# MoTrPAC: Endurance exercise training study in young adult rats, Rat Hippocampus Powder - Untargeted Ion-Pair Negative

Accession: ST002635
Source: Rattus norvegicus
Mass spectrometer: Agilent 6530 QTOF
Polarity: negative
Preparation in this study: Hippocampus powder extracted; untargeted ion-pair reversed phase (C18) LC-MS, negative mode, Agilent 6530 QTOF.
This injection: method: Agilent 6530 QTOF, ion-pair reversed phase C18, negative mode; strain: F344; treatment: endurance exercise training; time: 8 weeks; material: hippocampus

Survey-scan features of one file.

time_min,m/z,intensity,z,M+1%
17.14,391.283,2.5e3,-,-
17.14,937.478,2.0e3,2,96
17.14,820.605,1.5e3,-,-
17.14,143.992,1.3e3,-,-
17.14,561.359,1.1e3,-,-
17.14,836.515,1.0e3,-,-
17.16,564.343,3.0e3,1,58
17.16,820.630,2.2e3,-,-
17.16,1105.039,1.9e3,2,105
17.16,977.912,1.9e3,1,57
17.16,572.313,1.2e3,-,-
17.18,1075.522,3.2e3,-,-
17.19,1137.513,2.1e3,2,109
17.19,1158.999,1.9e3,2,135
17.19,863.617,1.1e3,-,-
17.19,778.574,9.7e2,-,-
17.21,1095.024,2.9e3,2,119
17.21,1106.037,2.0e3,-,-
17.21,1180.503,1.7e3,-,-
17.21,862.630,1.7e3,-,-
17.21,963.491,1.3e3,-,-
17.21,744.617,1.3e3,-,-
17.21,929.536,1.3e3,-,-
17.21,894.623,9.9e2,-,-
17.23,780.569,1.7e3,-,-
17.23,1076.030,1.5e3,-,-
17.23,863.574,1.2e3,-,-
17.23,1106.534,1.0e3,-,-
17.23,835.580,9.9e2,-,-
17.24,446.332,2.5e3,1,37
17.24,928.550,1.3e3,-,-
17.24,861.563,1.3e3,-,-
17.24,1116.028,1.2e3,-,-
17.26,960.594,1.6e3,-,-
17.26,860.553,1.3e3,-,-
17.26,748.606,9.5e2,-,-
17.28,409.312,3.2e3,1,43
17.28,878.526,2.1e3,-,-
17.28,857.557,1.4e3,-,-
17.28,926.559,1.0e3,-,-
17.28,773.663,9.7e2,-,-
17.29,472.347,3.0e3,1,44
17.29,780.556,2.3e3,-,-
17.29,935.518,1.4e3,-,-
17.29,778.589,1.1e3,1,62
17.29,959.623,1.1e3,-,-
17.29,963.529,1.0e3,-,-
17.29,914.579,9.7e2,-,-
17.31,879.516,1.7e3,-,-
17.31,898.622,1.1e3,-,-
17.33,627.571,1.9e3,-,-
17.33,832.650,1.2e3,1,50
17.33,557.323,1.2e3,-,-
17.33,339.200,1.2e3,-,-
17.33,474.982,1.0e3,-,-
17.33,746.513,9.6e2,-,-
17.34,864.495,1.7e3,-,-
17.34,725.620,1.4e3,-,-
17.34,760.576,1.1e3,-,-
17.36,820.614,2.1e3,-,-
17.36,814.596,1.1e3,-,-
17.36,1077.039,9.6e2,2,85
17.38,427.322,2.8e3,-,-
17.38,814.536,1.3e3,-,-
17.38,959.603,1.2e3,-,-
17.38,1018.595,9.7e2,-,-
17.39,428.326,1.3e3,-,-
17.39,853.554,1.3e3,-,-
17.39,854.574,1.2e3,-,-
17.39,737.527,1.0e3,-,-
17.39,561.357,9.2e2,-,-
17.41,860.566,1.1e3,-,-
17.41,1013.505,1.0e3,-,-
17.41,904.579,9.9e2,-,-
17.43,799.531,9.4e2,-,-
17.44,842.573,1.7e3,-,-
17.44,851.562,1.3e3,-,-
